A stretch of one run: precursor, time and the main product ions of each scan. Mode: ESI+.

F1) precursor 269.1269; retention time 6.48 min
(112.9890 11)
(119.0838 11)
(132.0814 13)
(134.9823 10)
(137.0439 14)
(201.0876 14)
(202.9552 11)
(216.0784 16)
(226.1028 18)
(227.1077 19)
(238.1387 14)
(239.0807 11)
(239.1555 10)
(245.0970 18)
(254.0970 18)
(263.9998 10)
(267.1967 11)
(269.1291 100)

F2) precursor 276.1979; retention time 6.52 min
(99.9873 15)
(161.0544 11)
(162.9548 11)
(181.1575 18)
(200.1706 10)
(216.0626 14)
(230.9446 19)
(233.1344 14)
(240.0284 13)
(242.9910 11)
(245.1088 14)
(255.9884 13)
(257.1302 11)
(259.1732 100)
(261.1407 10)
(261.1767 11)
(264.0686 12)
(276.1968 46)

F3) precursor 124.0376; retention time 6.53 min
(80.0495 2)
(106.0203 3)
(113.9659 6)
(124.0381 100)

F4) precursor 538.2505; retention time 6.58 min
(104.1042 9)
(143.0872 4)
(184.0703 12)
(251.1836 5)
(253.1936 4)
(267.1723 6)
(269.1886 10)
(498.4882 8)
(502.2305 36)
(503.2293 18)
(517.3030 5)
(518.3305 14)
(518.9960 4)
(519.3290 8)
(520.2416 27)
(521.2615 5)
(536.3313 14)
(538.2507 100)

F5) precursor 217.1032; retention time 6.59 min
(120.9451 12)
(131.0025 13)
(134.8805 14)
(140.0013 24)
(150.9648 5)
(151.9340 12)
(155.9555 14)
(155.9773 12)
(157.0317 12)
(176.0247 9)
(176.9732 13)
(177.0036 12)
(193.0129 14)
(194.9793 8)
(205.1010 12)
(213.0611 10)
(217.1025 100)

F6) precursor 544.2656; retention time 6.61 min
(121.0942 5)
(129.0499 6)
(135.0056 8)
(184.0604 6)
(269.2084 8)
(301.0442 6)
(426.4482 6)
(473.7897 10)
(487.2880 6)
(498.4890 26)
(498.9986 6)
(506.2320 6)
(507.5032 10)
(508.5006 6)
(509.9905 17)
(521.5300 10)
(524.9343 6)
(544.2679 100)

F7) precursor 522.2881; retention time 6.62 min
(136.0592 13)
(148.0034 74)
(159.1203 10)
(185.0968 10)
(297.2286 11)
(436.2498 11)
(445.1222 10)
(466.0312 10)
(484.3104 14)
(486.2595 62)
(487.2697 15)
(490.7266 13)
(498.4871 19)
(504.2828 28)
(505.2679 10)
(507.2816 14)
(519.3163 14)
(522.2842 100)

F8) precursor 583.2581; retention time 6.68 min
(120.0608 6)
(237.1022 8)
(251.1177 5)
(253.1346 7)
(283.1047 5)
(286.0506 6)
(287.1370 6)
(297.1235 51)
(298.1250 5)
(299.1349 6)
(310.1625 7)
(372.9213 5)
(433.2358 6)
(435.1772 7)
(465.2360 6)
(514.4972 7)
(580.3109 11)
(583.2548 100)

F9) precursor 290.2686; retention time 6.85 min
(118.0567 2)
(118.0867 3)
(122.0815 3)
(174.9748 2)
(215.0585 2)
(226.0351 2)
(239.2679 2)
(242.2469 20)
(243.2513 7)
(244.2600 3)
(245.1323 2)
(258.0038 2)
(259.9906 3)
(269.8103 2)
(279.1472 2)
(279.9966 2)
(288.2889 11)
(290.2691 100)

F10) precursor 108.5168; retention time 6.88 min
(77.9961 60)
(87.0016 100)
(93.0258 30)

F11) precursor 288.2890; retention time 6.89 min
(84.0809 6)
(113.0580 5)
(118.9220 5)
(131.0012 5)
(177.0524 5)
(181.0390 6)
(209.9362 5)
(228.9764 5)
(236.9806 5)
(242.2429 6)
(243.0099 6)
(243.1292 5)
(244.9959 5)
(255.9080 8)
(256.0629 6)
(265.9843 5)
(270.2840 7)
(288.2910 100)

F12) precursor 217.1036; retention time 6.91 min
(80.9467 8)
(116.9888 13)
(123.0383 12)
(125.0057 13)
(133.9594 16)
(139.0135 8)
(152.9722 10)
(175.0175 6)
(176.0230 9)
(179.9924 16)
(181.0312 9)
(188.0234 7)
(188.0911 8)
(194.0318 11)
(194.9786 8)
(209.0260 9)
(211.0132 11)
(217.1056 100)

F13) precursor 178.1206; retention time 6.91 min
(84.9587 51)
(117.0678 41)
(119.0475 100)
(121.0539 73)
(131.0027 39)
(135.9291 53)
(143.9621 49)
(145.1428 71)
(154.9402 43)
(159.0370 63)
(163.0077 61)
(165.0084 61)
(165.9899 57)

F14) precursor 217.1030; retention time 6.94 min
(117.0342 13)
(119.0787 7)
(125.0572 7)
(131.0008 9)
(132.9572 10)
(133.9227 8)
(136.9594 7)
(140.9215 7)
(159.0753 10)
(171.1086 10)
(174.9400 6)
(174.9870 7)
(177.0119 38)
(188.1194 4)
(195.1146 12)
(197.9741 6)
(204.0767 10)
(217.1029 100)

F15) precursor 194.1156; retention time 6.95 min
(125.9710 10)
(128.9798 13)
(134.9621 10)
(135.0395 31)
(141.0228 8)
(143.9731 9)
(146.0764 11)
(147.9997 13)
(148.0654 8)
(152.0894 10)
(152.9424 10)
(154.9644 8)
(159.1149 11)
(167.9709 7)
(170.0081 12)
(170.9589 11)
(179.9846 15)
(194.1168 100)

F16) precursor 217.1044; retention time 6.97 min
(128.9915 6)
(136.9225 5)
(157.0399 6)
(158.0053 7)
(162.0921 9)
(166.0222 7)
(167.0706 8)
(174.9866 10)
(175.0232 6)
(175.9896 9)
(177.0171 6)
(181.0143 5)
(183.1299 7)
(193.0128 18)
(199.1440 6)
(212.9900 3)
(217.1052 100)

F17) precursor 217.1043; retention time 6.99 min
(95.0844 10)
(100.9888 4)
(130.9896 4)
(133.9615 10)
(153.9622 6)
(154.0606 7)
(158.0103 6)
(165.9914 6)
(169.9852 9)
(192.9548 9)
(192.9872 8)
(194.0032 6)
(194.9828 5)
(195.0437 12)
(202.9644 9)
(217.1042 100)

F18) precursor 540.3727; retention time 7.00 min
(131.0860 12)
(147.1167 13)
(184.0699 13)
(255.2084 30)
(273.2220 14)
(365.3189 23)
(383.3377 19)
(417.3113 13)
(486.3115 20)
(486.3462 15)
(487.3380 13)
(504.3487 35)
(520.3463 14)
(522.3539 23)
(523.3568 14)
(537.3466 18)
(538.3497 25)
(540.3693 100)

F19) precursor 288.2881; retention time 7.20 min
(104.1044 6)
(112.9894 8)
(118.9185 8)
(183.0558 9)
(189.9582 8)
(191.9671 8)
(193.9497 7)
(210.9684 8)
(211.0314 8)
(231.1088 9)
(245.9583 13)
(245.9989 7)
(247.0978 8)
(254.2237 7)
(270.2820 14)
(277.0989 7)
(281.9464 9)
(288.2896 100)

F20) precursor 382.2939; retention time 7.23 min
(85.0256 14)
(95.0863 12)
(109.1048 11)
(146.0972 9)
(184.9465 14)
(203.0208 9)
(220.9790 14)
(235.2079 13)
(263.0204 9)
(270.1395 9)
(279.9971 10)
(295.0093 10)
(329.0907 11)
(341.0882 11)
(347.0000 9)
(354.1350 10)
(380.2806 12)
(382.2965 100)

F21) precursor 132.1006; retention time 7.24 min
(84.0129 7)
(86.0952 100)
(87.0994 5)
(132.1007 74)

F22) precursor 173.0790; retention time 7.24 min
(86.0562 11)
(125.9653 9)
(125.9818 14)
(130.9805 8)
(131.0267 9)
(131.9350 17)
(133.9258 13)
(154.9617 10)
(155.9727 9)
(163.0512 11)
(169.9509 7)
(173.0763 100)

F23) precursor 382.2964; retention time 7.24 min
(123.1145 25)
(136.0618 14)
(181.9788 15)
(213.0365 15)
(237.1154 16)
(249.9981 16)
(263.1242 12)
(282.2765 15)
(287.9151 13)
(289.1069 14)
(320.9813 12)
(343.1112 12)
(350.1242 17)
(351.1219 12)
(353.6948 14)
(354.1278 16)
(359.1243 18)
(382.2953 100)

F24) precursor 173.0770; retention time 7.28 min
(88.9897 10)
(131.9274 30)
(134.1071 9)
(140.0888 8)
(140.9976 10)
(143.9930 14)
(149.0136 12)
(150.9703 8)
(158.0246 9)
(160.9883 20)
(173.0775 100)

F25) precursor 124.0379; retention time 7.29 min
(78.0309 3)
(80.0477 6)
(82.0663 2)
(120.9724 2)
(124.0376 100)

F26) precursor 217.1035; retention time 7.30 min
(98.9756 9)
(117.9543 6)
(123.0798 7)
(132.9578 7)
(133.9252 7)
(133.9687 6)
(157.0929 11)
(158.9505 7)
(161.0902 7)
(164.9850 7)
(169.0109 7)
(172.9061 8)
(174.9947 7)
(177.0080 6)
(192.9758 13)
(193.0126 10)
(194.9691 10)
(217.1025 100)

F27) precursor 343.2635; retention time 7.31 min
(81.0460 12)
(81.0678 15)
(85.0266 100)
(135.1071 17)
(173.1408 15)
(177.0226 17)
(180.0742 16)
(201.1672 26)
(215.1414 13)
(220.0634 18)
(240.2385 13)
(275.1956 18)
(276.9872 16)
(281.2515 16)
(285.2008 31)
(314.0188 14)
(341.2482 15)
(341.2759 17)

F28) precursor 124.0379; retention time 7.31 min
(78.0354 3)
(80.0499 9)
(109.8653 3)
(113.9653 3)
(115.9403 2)
(116.9669 1)
(122.0946 2)
(124.0379 100)

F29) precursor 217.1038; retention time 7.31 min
(128.9726 9)
(132.9570 11)
(133.1015 10)
(140.0023 9)
(142.0757 9)
(143.0541 9)
(160.0883 8)
(161.0903 8)
(174.9793 13)
(176.9683 8)
(185.0698 11)
(193.0046 13)
(199.0640 8)
(200.9692 11)
(206.0573 10)
(207.0145 9)
(208.0777 8)
(217.1040 100)

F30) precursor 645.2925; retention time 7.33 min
(237.0997 13)
(344.1747 18)
(371.1595 13)
(386.1845 37)
(387.1867 22)
(416.1936 47)
(417.1956 17)
(422.1696 13)
(433.1902 12)
(434.2025 37)
(462.2044 30)
(476.1790 15)
(478.1944 18)
(481.2221 15)
(581.2399 100)
(582.2425 31)
(599.2479 57)
(600.2506 20)

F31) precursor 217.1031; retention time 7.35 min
(98.9735 14)
(140.0038 7)
(147.0410 9)
(149.0134 8)
(155.0065 11)
(158.0075 11)
(158.9786 8)
(161.9630 7)
(164.9854 10)
(172.0356 11)
(173.9504 5)
(174.9802 12)
(175.9846 8)
(177.0152 7)
(180.0743 7)
(195.0076 9)
(209.0512 9)
(217.1058 100)

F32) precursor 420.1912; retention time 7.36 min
(121.0948 12)
(186.0721 13)
(188.9186 10)
(210.0344 11)
(303.2248 9)
(319.9852 10)
(340.2115 9)
(350.0082 10)
(360.1634 23)
(362.1455 9)
(365.0624 9)
(370.0161 15)
(377.9120 10)
(397.3087 15)
(402.1776 19)
(404.1671 12)
(405.1717 16)
(420.1898 100)

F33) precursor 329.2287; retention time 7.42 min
(147.0901 9)
(189.1261 9)
(212.9075 15)
(212.9580 9)
(213.0739 7)
(246.8608 8)
(257.0057 9)
(263.8710 9)
(274.1237 9)
(284.1541 9)
(288.1514 8)
(297.1176 8)
(299.0870 8)
(306.8583 7)
(307.1433 12)
(309.1349 11)
(325.0363 10)
(329.2261 100)

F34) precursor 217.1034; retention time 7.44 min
(98.9753 8)
(120.9094 8)
(135.9288 8)
(136.9209 8)
(142.0873 8)
(146.9997 7)
(148.0508 10)
(152.0558 8)
(159.9661 6)
(175.0167 5)
(187.9803 5)
(192.9772 6)
(193.9896 5)
(194.0164 11)
(195.0222 12)
(204.0766 9)
(212.9923 8)
(217.1011 100)

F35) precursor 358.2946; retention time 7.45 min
(85.0270 27)
(86.0272 2)
(123.1183 2)
(133.1057 2)
(144.1017 3)
(145.0992 3)
(149.0967 1)
(159.0701 1)
(191.9344 1)
(195.1639 1)
(197.1908 6)
(198.0883 1)
(201.1331 2)
(256.2213 1)
(294.1501 1)
(299.2232 9)
(303.8159 1)
(358.2951 100)

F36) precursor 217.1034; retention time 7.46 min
(131.0304 10)
(140.0001 8)
(151.9412 14)
(155.9033 8)
(155.9720 7)
(172.0887 5)
(177.0116 11)
(180.0176 7)
(181.9754 9)
(192.9626 5)
(195.0189 4)
(206.9843 4)
(215.0211 6)
(215.0989 3)
(217.1031 100)

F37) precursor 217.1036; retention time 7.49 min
(121.0010 9)
(129.0749 12)
(131.9285 10)
(133.9290 20)
(133.9596 12)
(135.9231 6)
(140.9942 7)
(154.0235 7)
(156.8867 10)
(158.0052 7)
(167.1364 8)
(174.9010 5)
(174.9526 14)
(175.9699 6)
(176.0727 8)
(190.1187 8)
(194.0745 8)
(217.1049 100)

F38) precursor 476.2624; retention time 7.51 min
(119.0845 98)
(120.0881 6)
(135.0785 32)
(281.1343 28)
(282.1387 5)
(295.1125 4)
(415.2106 100)
(416.2137 27)
(476.2606 36)

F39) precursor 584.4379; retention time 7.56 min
(84.0834 3)
(129.1016 46)
(184.0725 8)
(186.1230 24)
(187.1207 7)
(238.1057 7)
(253.1344 11)
(254.1375 7)
(260.1986 8)
(269.2265 4)
(294.2735 4)
(312.8971 4)
(317.2224 4)
(345.1467 14)
(436.3439 5)
(448.1283 5)
(549.2974 4)
(584.4365 100)

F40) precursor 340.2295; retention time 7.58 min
(81.0676 65)
(95.0840 38)
(102.0623 13)
(109.0970 14)
(121.1017 49)
(123.1179 22)
(135.1157 21)
(136.0426 83)
(137.0584 9)
(137.1304 25)
(149.1327 20)
(150.1348 10)
(161.1356 9)
(205.1927 15)
(205.2150 9)
(211.0439 9)
(334.1998 9)
(340.2327 100)

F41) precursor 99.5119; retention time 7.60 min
(87.0034 100)
(88.0207 15)
(89.0011 65)
(90.9490 48)

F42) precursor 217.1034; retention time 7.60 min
(80.9464 6)
(83.0833 13)
(107.9515 10)
(128.9825 9)
(132.9534 7)
(136.0475 11)
(151.9341 12)
(155.9747 12)
(156.0781 6)
(156.9523 8)
(158.0905 7)
(176.9780 8)
(184.0963 12)
(187.0059 12)
(193.0020 8)
(198.1645 14)
(199.1266 12)
(217.1015 100)

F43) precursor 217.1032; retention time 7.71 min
(86.0579 10)
(132.9572 11)
(142.0440 8)
(142.9574 7)
(143.0444 10)
(157.0250 13)
(158.0152 11)
(170.9973 18)
(173.9148 10)
(173.9791 8)
(174.9510 14)
(175.9897 5)
(192.9708 7)
(194.9906 7)
(209.0166 12)
(217.1055 100)

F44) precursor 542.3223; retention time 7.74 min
(124.9983 11)
(184.0718 100)
(335.2617 4)
(481.2321 5)
(540.3118 9)
(542.3247 54)

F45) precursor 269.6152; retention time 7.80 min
(102.9267 17)
(110.9767 18)
(136.9271 100)
(139.1084 17)
(154.9362 23)
(156.0446 17)
(156.1995 21)
(157.9970 23)
(167.0312 26)
(178.0558 18)
(190.9658 31)
(204.0439 18)
(210.9654 49)
(228.9776 42)
(235.2036 17)
(236.0877 33)
(245.0686 17)
(245.0957 31)

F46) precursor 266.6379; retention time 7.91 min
(104.1046 88)
(112.9901 65)
(118.9211 48)
(121.0205 38)
(124.9961 46)
(136.9316 100)
(154.9411 37)
(162.9431 80)
(184.0728 65)
(185.0773 32)
(192.9527 33)
(212.1487 43)
(228.9798 50)
(244.0386 32)
(255.1214 40)
(258.0466 44)
(258.1336 54)
(259.1276 56)

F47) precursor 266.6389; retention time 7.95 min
(84.0872 63)
(88.0358 58)
(104.1049 70)
(124.9892 53)
(134.9963 46)
(135.9219 47)
(136.9256 40)
(140.0311 63)
(147.0300 46)
(154.9305 46)
(178.0555 63)
(184.0745 100)
(191.0299 51)
(203.1382 47)
(210.9703 51)
(228.9750 67)
(250.1709 44)
(254.9900 42)

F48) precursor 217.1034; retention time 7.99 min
(116.9717 9)
(119.9768 12)
(132.0734 6)
(134.8809 6)
(135.9248 18)
(158.0169 7)
(173.0247 7)
(176.0195 5)
(191.9749 11)
(196.1189 9)
(198.1877 7)
(199.9832 10)
(202.8967 6)
(208.1071 8)
(217.1023 100)

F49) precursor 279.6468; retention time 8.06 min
(95.0862 15)
(104.1082 14)
(118.9190 14)
(124.9973 20)
(131.0006 12)
(136.9305 50)
(166.0609 11)
(180.9087 12)
(180.9558 12)
(181.0283 11)
(184.0729 64)
(192.9563 16)
(210.9586 12)
(228.9793 17)
(233.1215 14)
(240.0290 11)
(240.0999 100)
(241.0996 13)

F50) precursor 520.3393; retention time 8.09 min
(124.9972 5)
(184.0721 100)
(185.0756 5)
(520.3395 58)

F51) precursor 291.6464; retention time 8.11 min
(82.9798 18)
(83.0878 13)
(86.0945 26)
(104.1049 40)
(106.0501 12)
(121.9796 13)
(124.9962 35)
(136.9293 16)
(162.9494 34)
(166.0592 27)
(180.9560 24)
(181.0248 15)
(184.0719 100)
(191.2038 15)
(192.9533 13)
(216.9897 13)
(240.0963 95)
(258.0438 12)

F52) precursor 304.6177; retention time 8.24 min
(79.0528 14)
(81.0676 14)
(88.0373 73)
(104.1041 31)
(106.0469 21)
(112.9956 14)
(118.9196 16)
(136.9300 100)
(154.9429 31)
(172.9504 13)
(184.0709 28)
(192.9510 13)
(210.9625 29)
(252.0957 39)
(261.0986 19)
(265.1089 16)
(270.1078 15)
(301.1096 14)

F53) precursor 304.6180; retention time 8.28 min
(81.0685 15)
(88.0373 66)
(94.0751 14)
(106.0496 24)
(129.0705 14)
(135.1137 21)
(136.9281 100)
(154.9417 25)
(155.0091 18)
(162.9982 17)
(192.9620 43)
(210.9667 36)
(212.2366 17)
(224.0622 14)
(240.1012 45)
(246.9871 15)
(284.1368 14)
(291.1241 17)

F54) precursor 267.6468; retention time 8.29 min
(85.0966 8)
(86.0961 43)
(87.1016 11)
(118.9161 7)
(121.0253 8)
(122.9629 7)
(124.9988 11)
(154.9421 18)
(162.9469 11)
(170.1929 7)
(176.0523 8)
(179.0955 8)
(184.0714 62)
(211.0954 8)
(240.0992 100)
(241.0836 12)
(241.1093 10)
(251.1609 13)

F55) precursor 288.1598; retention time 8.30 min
(86.0953 8)
(112.9898 17)
(124.9984 37)
(141.0391 8)
(162.9459 20)
(184.0716 81)
(231.7929 10)
(240.0985 100)
(241.1021 20)
(248.7532 10)
(266.9650 8)
(267.7865 8)
(268.1466 63)
(276.1430 7)
(277.1524 64)
(278.1551 10)
(286.1614 8)
(288.1578 11)

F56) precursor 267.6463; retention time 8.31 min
(86.0961 27)
(118.9171 16)
(125.0029 18)
(135.9224 35)
(136.9272 29)
(137.0440 26)
(141.9909 15)
(162.9467 25)
(166.0615 33)
(172.9511 16)
(173.9604 19)
(176.0520 20)
(180.9601 45)
(181.0261 34)
(184.0704 86)
(240.0918 100)
(249.2507 16)
(255.1335 17)

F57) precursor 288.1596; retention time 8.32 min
(124.9968 23)
(135.9641 11)
(139.0357 17)
(167.0484 11)
(180.9622 17)
(181.0217 21)
(184.0718 91)
(225.1134 11)
(231.8924 12)
(240.1003 80)
(241.1003 12)
(247.8768 13)
(267.7826 12)
(268.1456 42)
(271.0631 12)
(277.1506 100)
(281.7918 12)
(286.3073 19)

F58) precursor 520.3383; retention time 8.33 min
(88.0380 6)
(104.1054 15)
(146.9809 10)
(155.0079 3)
(184.0726 66)
(185.0704 6)
(258.1094 4)
(314.2773 4)
(337.2729 19)
(338.2742 7)
(459.2479 12)
(460.2472 5)
(481.2291 3)
(502.3236 4)
(504.2751 4)
(517.3639 3)
(518.3179 44)
(520.3400 100)

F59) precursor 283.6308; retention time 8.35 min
(102.9237 9)
(111.0974 9)
(118.9211 35)
(136.9328 100)
(146.9877 8)
(154.9425 55)
(169.0275 8)
(172.9559 12)
(176.9685 13)
(192.9554 35)
(208.0753 8)
(210.9699 29)
(228.9756 13)
(244.0072 9)
(246.9904 8)
(248.9595 10)
(249.3155 13)
(271.1286 9)

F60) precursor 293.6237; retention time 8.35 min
(79.0565 32)
(91.9825 32)
(95.0826 58)
(136.9310 68)
(158.0405 30)
(169.0128 38)
(180.9207 32)
(180.9503 46)
(182.0087 30)
(184.0693 66)
(193.0480 29)
(213.9525 41)
(216.9676 39)
(227.0137 32)
(240.0942 100)
(267.0427 32)
(271.9893 41)
(274.1573 30)

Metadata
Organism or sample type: Mus musculus
Acquired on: maXis
Health: autism spectrum disorder model
Title: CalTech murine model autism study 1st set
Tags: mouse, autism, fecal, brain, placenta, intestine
